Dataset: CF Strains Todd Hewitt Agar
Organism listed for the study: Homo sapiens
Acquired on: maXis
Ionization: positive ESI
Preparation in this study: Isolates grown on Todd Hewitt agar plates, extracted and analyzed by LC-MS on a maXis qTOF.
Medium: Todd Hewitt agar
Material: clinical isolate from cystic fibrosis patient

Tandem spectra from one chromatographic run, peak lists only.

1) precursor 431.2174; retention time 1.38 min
strong (>30%): 129.1003 188.0697
medium (5-30%): 86.0978 98.0588 146.0615 148.0630 168.0815 171.0741 189.0706 203.0522 203.1038 205.0923 211.1018 215.8653 216.1137 217.1231 218.0761 221.1547 231.0726 235.0868 262.1122 313.1515 331.2000 332.1418 340.0643 351.1734 411.2051 431.2219

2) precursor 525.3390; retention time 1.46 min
strong (>30%): 244.1663 341.2173
medium (5-30%): 86.0987 110.0677 115.0852 129.1008 157.1321 166.0620 181.0967 184.0226 184.1143 185.1245 189.0782 226.1196 226.1555 227.1092 236.1317 243.0393 244.1193 257.2018 264.1408 265.1272 338.9475 358.1823 415.2426 509.1093 522.8229 523.2849

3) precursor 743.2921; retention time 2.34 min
strong (>30%): 168.0662 318.1196 319.1187
medium (5-30%): 84.0341 104.0535 108.0351 126.0712 138.0565 186.0744 188.0721 189.0917 204.0875 205.0941 215.1300 227.0787 228.0852 229.0885 267.0953 280.1193 370.2116 406.0815 447.1376 459.1918 463.2544 521.1924 539.1481 557.2488 709.3628

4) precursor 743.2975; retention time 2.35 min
strong (>30%): 168.0650 318.1178
medium (5-30%): 138.0541 188.0675 204.0921 206.0977 228.0860 240.0920 240.1289 254.1249 308.0913 308.1750 318.0594 319.1247 338.9439 345.0872 348.1183 443.1580 472.1542 483.2816 512.1910 521.2017 523.1594 539.1994 592.1396 594.9729 596.1082 627.1330

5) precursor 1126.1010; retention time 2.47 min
strong (>30%): 188.0715 205.0978 922.0115
medium (5-30%): 53.9099 100.8743 146.0584 206.1036 206.1321 227.0767 336.1319 340.1347 353.1738 431.1713 467.2345 505.1389 518.2606 548.2017 563.2021 585.1610 587.1970 636.2670 645.6432 654.6252 721.1136 736.4028 781.7424 826.1206 875.0903

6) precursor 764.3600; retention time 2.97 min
strong (>30%): 764.3643
medium (5-30%): 203.1067 215.1443 244.1694 260.1259 261.1269 285.1164 314.1722 315.1754 385.2445 404.1248 447.2170 451.2071 455.2191 497.2664 522.2231 523.2174 634.7924 635.3110 641.8250 642.3162 642.8234 660.3034 701.3778 748.3900 760.3883 762.3139 762.3676

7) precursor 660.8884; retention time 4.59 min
strong (>30%): 227.1038 245.1166 344.1835 345.1904 583.3298
medium (5-30%): 86.0977 171.0787 198.1331 199.1126 211.1489 229.1228 242.1506 296.1993 326.1742 338.1391 341.1873 342.1841 376.1875 395.2716 406.2144 411.2201 427.2738 455.2654 456.2657 472.2962 473.2826 474.2782 584.3278

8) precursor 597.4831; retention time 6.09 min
strong (>30%): 310.2348
medium (5-30%): 173.1268 192.1826 236.9543 284.1232 296.9958 310.2745 311.2404 312.2398 344.1979 437.1931 450.0143 483.0677
weak (<5%): 85.9107 117.0965 207.0292 209.0909 233.1719 235.0547 254.9274 267.9997 273.1072 273.3208 285.8180 309.2090 320.8630 351.2076 594.3770

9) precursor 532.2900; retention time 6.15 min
strong (>30%): 119.0849 437.1946 438.1972
medium (5-30%): 100.0793 105.0657 116.0857 117.0892 127.0847 155.0882 229.1494 262.0583 281.1558 285.1801 296.9962 303.1199 333.9308 349.0060 388.1577 439.1938 441.2618
weak (<5%): 118.0825 135.0769 231.1428 261.9135 267.1636 405.1581 438.3134 457.4039

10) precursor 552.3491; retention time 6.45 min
strong (>30%): 552.3504
medium (5-30%): 102.0557 115.0361 120.1101 129.0982 140.0690 164.9291 184.0738 252.1575 253.2162 276.1478 284.9144 288.9350 299.2610 300.1593 307.2195 308.1889 325.1107 350.3022 351.3084 357.7873 360.9982 366.9259 380.3284 403.2585 409.1482 454.2283 545.3192

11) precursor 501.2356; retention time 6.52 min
strong (>30%): 335.1520 353.1605 409.1864
medium (5-30%): 118.8626 124.9997 135.0814 149.0111 150.0126 183.1065 187.9452 197.1217 227.1098 241.2172 299.0646 301.1791 309.0196 313.9561 317.1404 326.1469 333.0801 336.1532 350.9348 353.2326 354.1685 356.1679 395.2421 410.1953 411.1873

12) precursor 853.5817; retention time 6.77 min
strong (>30%): 853.5838
medium (5-30%): 115.0723 117.0932 155.8710 163.0324 171.0585 233.1732 291.2133 292.2217 316.1757 375.1391 405.7770 414.2664 440.1078 474.2856 523.2314 566.9057 574.2517 583.0362 625.9778 673.0109 703.3237 733.3511 765.9635 792.1916 799.8475 811.3071 851.3350

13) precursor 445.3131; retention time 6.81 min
strong (>30%): 445.3131
medium (5-30%): 81.0702 98.9843 115.0339 140.0712 149.0234 179.0433 209.1711 223.0538 226.9572 245.1451 250.9308 270.8937 284.1831 300.8896 304.0531 310.0096 310.6820 312.9673 315.2256 316.9362 325.7380 335.1588 346.0180 361.0470 389.2540 409.2162 428.8826

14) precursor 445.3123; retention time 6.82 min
strong (>30%): 445.3133
medium (5-30%): 130.9978 156.9849 168.9796 173.1108 176.9956 202.1128 211.0411 222.9380 225.9549 247.1380 277.1228 286.8905 295.0013 299.2607 301.0616 308.1292 308.9114 309.0721 316.1757 323.2455 328.1750 331.1528 369.0763 375.1814 399.2401 402.1968 409.2080

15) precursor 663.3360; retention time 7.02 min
strong (>30%): 661.4458 663.3364
medium (5-30%): 109.0998 129.1026 139.0848 157.1394 158.8210 206.9288 239.2392 270.1842 308.0875 343.2649 353.0386 376.2027 396.2667 422.0063 475.2130 489.2324 524.4734 555.1298 559.0101 563.3898 584.2178 622.0449 655.3311 660.4045 661.0995 661.4956

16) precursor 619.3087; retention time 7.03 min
strong (>30%): 619.3081
medium (5-30%): 127.0170 147.1122 239.1462 293.2453 307.9406 310.2894 316.7661 339.1591 371.9153 376.2408 420.8183 427.0726 433.0503 441.2759 446.3098 446.3770 446.9987 481.0762 499.3635 500.3603 513.3965 550.1941 558.1450 604.9733 609.4653 616.2321 617.4319

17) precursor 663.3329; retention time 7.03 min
strong (>30%): 661.4508 663.3376
medium (5-30%): 86.0930 95.0854 95.8858 120.0990 129.1015 132.0990 150.1368 175.0253 194.0330 211.2057 265.1625 309.1279 344.1786 423.0274 436.1544 437.1864 456.8751 489.0314 489.1721 489.9902 490.3159 491.2275 523.4672 528.2861 544.3901 555.1526

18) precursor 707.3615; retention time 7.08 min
strong (>30%): 707.3609
medium (5-30%): 88.0503 109.1020 143.0445 165.1693 169.0161 173.0980 177.1070 177.1255 219.2111 221.1462 243.0025 291.1935 312.1559 337.1494 368.7639 454.0760 563.5117 564.4971 604.2855 606.4338 607.4302 608.4366 625.2230 632.4364 640.8079 643.4424 702.3077

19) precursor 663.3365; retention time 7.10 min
strong (>30%): 663.3355
medium (5-30%): 249.1239 357.1863 457.8799 523.4655 661.4498
weak (<5%): 133.0809 139.8692 151.1523 169.1920 215.1362 234.1749 239.2336 293.2360 312.0893 342.1542 349.1837 370.1435 372.2155 389.0352 413.2726 465.6803 466.2296 498.0111 501.8114 543.3903 622.2643 642.5355

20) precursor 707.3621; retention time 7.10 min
strong (>30%): 707.3650
medium (5-30%): 89.0549 133.0875 175.0338 242.2904 314.8099 324.3195 351.1407 354.8682 366.1385 369.0314 385.2801 422.3257 426.8233 473.8322 486.1971 515.1833 515.2149 521.0749 533.5324 543.0381 553.2449 563.4972 575.2777 605.4115 606.4290 607.4197 637.5314

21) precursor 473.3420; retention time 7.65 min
strong (>30%): 473.3445
medium (5-30%): 81.8940 134.0922 148.9823 149.0599 154.9394 172.0351 182.0458 188.0382 188.0872 196.1186 196.9240 209.1224 218.0470 221.0604 226.9275 242.2870 245.0582 249.0232 265.1077 286.0329 303.1840 308.0180 313.2173 321.2440 349.3359 435.2299 439.2913

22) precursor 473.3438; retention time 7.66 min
strong (>30%): 473.3457
medium (5-30%): 86.0968 115.0362 119.0840 129.1050 161.1370 188.9690 259.0640 274.7326 274.9072 290.9696 293.2086 301.1419 303.6759 304.1507 321.2442 362.1476 371.2457 378.2573 382.1685 397.6694 415.2793 437.2107 453.9152 459.9024 471.1313 471.2373 471.2693

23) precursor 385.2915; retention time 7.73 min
strong (>30%): 324.3257 325.3329 385.2937
medium (5-30%): 91.0545 137.0572 166.0824 172.0454 179.9596 193.1178 197.1164 209.9943 211.0326 214.8531 251.0758 267.2644 293.1742 324.3690 326.3197 327.0814 328.1393 341.1872 354.1415 383.2693 383.3309

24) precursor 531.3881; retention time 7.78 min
strong (>30%): 531.3850
medium (5-30%): 143.0163 145.9723 161.0491 186.1028 232.1325 242.2847 244.0393 271.0225 281.1528 292.1550 295.0470 326.7771 335.0365 343.0453 343.2184 356.0645 365.9111 366.2039 389.0085 420.9754 423.2422 466.7715 467.7212 471.2417 472.2377 473.2361 521.9658

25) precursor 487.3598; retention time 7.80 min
strong (>30%): 487.3609
medium (5-30%): 110.1032 165.0699 168.0537 186.8736 206.8951 251.1394 276.0525 277.1716 284.9384 294.1799 303.1603 309.2059 319.2204 341.0705 370.1744 411.4482 474.9800 477.7438
weak (<5%): 83.0115 247.0762 263.1439 329.1924 346.0856 363.1854 373.2175 398.8164 468.2883

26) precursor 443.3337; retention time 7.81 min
strong (>30%): 443.3366
medium (5-30%): 84.0799 102.0880 121.0971 134.0948 149.0116 151.0106 165.0826 186.1080 197.0108 203.0358 237.1383 271.1563 280.0436 283.2612 284.2711 287.2721 300.3011 301.2941 302.1194 318.9047 340.3185 341.1990 341.3252 374.3513 387.3161 406.2709 421.2523

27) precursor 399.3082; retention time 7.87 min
strong (>30%): 399.3066
medium (5-30%): 64.0869 137.1340 162.0212 167.9785 175.9235 184.1006 193.0459 200.0747 202.1100 211.0788 215.0425 223.9425 228.9742 242.9061 255.0572 296.2994 301.2001 304.9273 308.1887 373.1781
weak (<5%): 218.9548 363.2867 395.0449

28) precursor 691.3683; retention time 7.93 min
strong (>30%): 425.2164 691.3648
medium (5-30%): 109.0958 109.1124 148.0352 165.0620 243.2909 257.9390 285.2470 291.1292 314.8840 316.9333 329.9970 341.2097 373.1711 426.2114 440.3798 446.7395 463.3494 467.3505 575.0774 579.2467 607.8781 609.3984 651.4298 675.2318 688.4373 689.4579

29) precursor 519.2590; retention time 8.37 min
strong (>30%): 519.2608
medium (5-30%): 135.0121 175.0359 183.1684 209.1164 234.8288 242.2805 257.0388 264.2438 269.9978 299.2056 307.1251 308.1121 318.0838 335.3042 363.1675 364.1763 385.2416 398.9898 401.2923 404.1886 405.2044 409.3085 413.2877 419.2414 421.7814 463.3611 516.3784

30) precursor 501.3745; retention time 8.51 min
strong (>30%): 501.3742
medium (5-30%): 87.0457 107.0846 117.9649 151.0786 169.0856 177.0509 178.1108 179.0424 197.0772 223.0597 242.9587 306.9513 313.1395 314.7457 316.2853 325.1713 335.2679 342.1754 371.2718 423.3426 442.2832 459.2878 465.3537 482.3418 491.1221 496.9857 498.2795

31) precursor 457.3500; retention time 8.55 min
strong (>30%): 457.3487
medium (5-30%): 100.9621 122.0658 134.0163 135.1186 142.9403 165.1360 166.0877 175.0336 183.0046 222.8908 233.1931 278.9729 286.1372 295.2202 369.2411 413.2520 423.2736 425.7557 438.9538
weak (<5%): 379.8749 417.2543 455.4367

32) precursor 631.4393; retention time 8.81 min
strong (>30%): 631.4405
medium (5-30%): 115.0767 176.0661 226.9455 228.8752 251.0950 251.1296 264.8846 283.2560 284.2673 303.2603 307.1534 319.9947 331.2004 352.3036 379.2709 406.1541 436.8740 461.3103 462.9427 494.9898 502.0783 509.9172 563.3738 581.2576 597.4924 612.4494 629.4177

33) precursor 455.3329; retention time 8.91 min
strong (>30%): 455.3335
medium (5-30%): 118.0923 140.9619 161.0207 197.1526 211.0903 217.0352 242.2063 283.2623 285.2733 319.2444 339.0277 345.1828 347.1320 413.2717 439.2158 451.0854 451.9133 452.8858 453.2962 453.3375 453.5079

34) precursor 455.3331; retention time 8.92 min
strong (>30%): 455.3329
medium (5-30%): 84.0888 99.0416 102.9633 111.1169 137.0618 147.0062 149.1374 177.0670 177.1225 184.8863 185.0107 185.0999 210.1151 231.9861 238.9071 253.1620 255.0317 269.1557 308.7157 309.7050 414.2744 441.8735
weak (<5%): 99.0752 181.9517 369.2825 415.0031 449.8110

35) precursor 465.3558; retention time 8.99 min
strong (>30%): 465.3539
medium (5-30%): 119.0905 121.0620 128.0591 146.9198 149.0285 149.0964 179.0489 185.8936 195.0233 197.0106 200.8857 214.2594 237.0584 259.1280 260.1819 279.1524 293.1746 317.1704 341.1583 353.2351 356.0750 368.3525 375.1937 409.2852 423.2739 462.4297 463.2937

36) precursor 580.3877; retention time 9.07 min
strong (>30%): 87.0445 99.0793 114.0532 117.0900 138.1557 151.9597 153.0521 190.9031 200.1156 203.1289 238.1521 325.2039 357.0393 358.7769 368.3650 375.9986 401.8744 410.2869 410.8830 458.2791 476.2840 511.3948 522.3915 533.3527 560.3978 560.5155 562.9373 577.3911

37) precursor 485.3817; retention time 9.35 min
strong (>30%): 485.3830
medium (5-30%): 106.0831 137.0457 155.1423 176.0660 181.1055 184.8919 185.1245 218.2084 225.0851 233.1474 240.9520 242.8474 250.0406 256.2589 261.1349 284.8238 293.2424 296.2321 324.8347 342.3486 347.0841 358.1709 359.2401 372.1613 375.2357 427.2705

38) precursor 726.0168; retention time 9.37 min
strong (>30%): 685.4357 686.4424
medium (5-30%): 107.0826 117.0923 118.0934 145.1180 157.1047 157.1220 164.0061 177.1095 186.1237 200.9136 215.1388 216.1430 223.7909 233.1761 244.1664 256.8543 258.1526 331.2074 355.3060 402.7316 415.1209 467.3799 569.7592 581.5352 599.3740 687.4181

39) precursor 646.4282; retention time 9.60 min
strong (>30%): 646.4252
medium (5-30%): 47.9535 87.0457 89.0510 91.0554 136.0560 146.9123 174.1220 191.1008 223.0922 234.1465 242.1074 262.1472 263.1464 280.0794 280.1565 322.1628 340.2037 362.1509 474.1732 474.2785 475.2852 534.1377 534.3017 535.2949 586.4046 586.4681 644.4073

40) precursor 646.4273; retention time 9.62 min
strong (>30%): 646.4269
medium (5-30%): 95.0971 131.8752 152.9978 155.0208 159.0791 175.1096 201.1361 207.1334 207.1575 216.0945 234.1488 258.1428 262.1428 280.1580 302.7960 326.3733 331.1854 364.1471 473.2673 474.2821 475.2746 534.3038 586.4028 587.4098 590.3901 643.4644 644.4123

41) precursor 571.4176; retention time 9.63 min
strong (>30%): 571.4182
medium (5-30%): 97.1024 119.0794 133.0696 133.1063 139.0683 139.1504 144.0708 149.1349 169.0468 199.1197 221.0482 229.1004 235.0573 283.2655 285.3056 300.1520 330.3321 356.2205 370.2114 439.3073 515.3445 529.3745 550.2457 568.6440 569.3813 569.5166 569.5782

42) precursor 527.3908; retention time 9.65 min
strong (>30%): 527.3915
medium (5-30%): 51.8941 95.0873 120.9829 143.1106 165.0513 173.0766 178.1132 179.0005 179.1255 183.0607 184.8926 190.9007 197.1133 215.0918 242.1720 257.1566 257.2809 265.1201 268.8197 271.1454 283.2987 315.1299 342.8152 381.3323 524.3683 524.4730 525.3430

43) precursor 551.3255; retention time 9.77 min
strong (>30%): 413.2660 551.3295
medium (5-30%): 110.1073 128.0749 157.0824 159.1196 190.1241 203.1603 215.8132 218.1676 222.9741 236.1259 252.1389 255.2292 260.1660 265.1048 279.2322 286.8272 302.1537 311.2996 347.2364 391.2841 414.2681 418.2177 479.4004 495.3041 509.4149 516.3165

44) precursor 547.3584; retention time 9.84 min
strong (>30%): 157.0824 413.2641
medium (5-30%): 65.0196 135.1136 158.0851 158.1150 167.0365 190.1590 204.1693 219.2025 240.2299 255.2092 263.1782 278.9157 295.1238 297.1319 301.1383 308.2335 319.1550 349.1826 357.3804 371.2368 414.2650 420.2473 487.3970 545.3602 545.3945 545.4863

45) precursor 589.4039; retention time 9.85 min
strong (>30%): 199.1295
medium (5-30%): 116.0680 118.0813 154.0420 176.0735 189.0886 198.9596 199.1637 200.1353 227.1155 233.1681 286.1370 302.1456 309.3257 324.1536 432.2396 434.2878 490.3664 491.3637 527.4454 532.4014 536.3443 565.8735 566.3701 569.4163 569.9999 587.4366 587.5947

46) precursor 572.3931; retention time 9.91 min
strong (>30%): 572.3949
medium (5-30%): 87.0437 133.0858 177.0883 177.1095 206.1033 219.0991 264.1278 270.1386 271.1230 284.8338 297.1429 310.1673 333.3418 335.1554 360.9113 361.2248 369.1874 381.2554 413.2518 413.2907 421.3044 440.2332 441.2523 532.9578 533.2562 569.5694 570.4147

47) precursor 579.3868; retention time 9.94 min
strong (>30%): 579.3849
medium (5-30%): 125.9353 138.0670 167.2041 173.1504 175.9528 177.0885 209.0766 275.0886 282.1765 298.9588 309.1497 317.9179 330.0294 335.1085 360.3416 380.1736 385.2332 405.2321 411.1817 412.2264 423.8999 447.7106 465.2427 499.5249 513.1907 577.1099 577.3765

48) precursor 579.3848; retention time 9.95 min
strong (>30%): 577.3726 579.3854
medium (5-30%): 101.0580 123.0936 123.1157 135.0077 137.8428 162.0745 164.9368 178.8972 231.1212 241.9746 243.9361 248.1237 269.8219 313.1927 345.2164 352.7925 365.9632 413.2520 465.2452 466.2521 523.4686 544.9016 553.3566 576.3954 576.8660 577.5126

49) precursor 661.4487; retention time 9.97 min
strong (>30%): 157.1180 273.2021 523.4703 607.3878 658.4285 659.4603 661.4493
medium (5-30%): 90.9748 105.0740 109.1039 117.0871 136.0583 200.1281 206.1375 335.3081 368.8703 467.3196 489.2430 495.2590 525.8359 547.3447 551.3200 552.3345 576.9848 599.4374 600.4449 653.2819 659.3679

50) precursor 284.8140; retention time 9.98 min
strong (>30%): 175.0629 186.0549
medium (5-30%): 62.0629 80.9986 106.0667 114.0425 130.0666 132.0420 133.0531 140.0053 146.0613 147.0678 158.0571 159.1293 160.0686 174.0550 176.0923 187.0540 188.0702 189.0775 200.0721 201.0762 202.0881 214.0903 217.8649 231.8863 240.2581 266.2383

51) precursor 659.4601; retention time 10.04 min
strong (>30%): 659.4591
medium (5-30%): 132.0992 171.1054 223.1449 269.1498 286.0396 307.1895 313.1855 334.1153 335.2085 336.1205 353.2065 439.2020 439.2869 445.2737 466.3326 495.2600 525.3804 546.1456 547.3360 551.3232 577.4455 578.4588 599.4380 600.4425 642.4237 655.1839 656.4445
